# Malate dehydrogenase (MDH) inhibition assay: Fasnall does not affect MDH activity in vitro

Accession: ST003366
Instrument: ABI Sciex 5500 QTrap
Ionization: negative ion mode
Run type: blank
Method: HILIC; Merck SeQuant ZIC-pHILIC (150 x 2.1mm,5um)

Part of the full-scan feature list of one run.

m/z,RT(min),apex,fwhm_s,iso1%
93.035,1.44,2.4e2,2,-
93.035,1.67,2.8e2,2,-
93.035,1.72,2.4e2,3,-
78.960,2.02,1.3e2,4,-
78.960,2.21,8.7e1,25,-
87.009,2.34,6.0e2,4,-
93.035,2.59,1.7e2,9,-
73.030,2.61,6.2e4,11,-
88.052,2.65,2.7e4,5,-
87.009,2.66,1.7e2,12,-
78.960,2.74,8.7e1,10,-
59.014,2.99,4.3e5,120,-
87.009,3.11,6.9e2,3,-
78.960,3.28,1.3e2,6,-
87.009,3.31,4.3e2,7,-
87.009,3.61,3.4e2,10,-
87.009,3.68,3.4e2,10,-
78.960,3.71,2.6e2,3,-
44.998,3.77,9.1e5,119,-
147.045,3.80,2.1e2,8,-
87.009,3.85,3.4e2,7,-
78.960,3.85,8.7e1,6,-
147.045,3.97,5.2e2,3,-
78.960,4.09,8.7e1,9,-
87.009,4.17,5.2e2,4,-
408.011,4.31,1.3e2,9,-
147.045,4.37,1.0e3,5,-
78.960,4.38,1.3e2,5,-
408.011,4.66,1.3e2,19,-
408.011,4.75,1.3e2,19,-
408.011,4.82,1.3e2,19,-
408.011,5.03,2.3e2,3,-
408.011,5.21,1.5e2,7,-
78.960,5.33,1.5e2,25,-
78.960,5.38,3.1e2,3,-
87.009,5.52,1.5e3,10,-
78.960,5.59,2.3e2,5,-
88.040,5.62,8.0e3,107,-
79.957,5.73,8.0e2,5,-
408.011,5.85,1.3e2,9,-
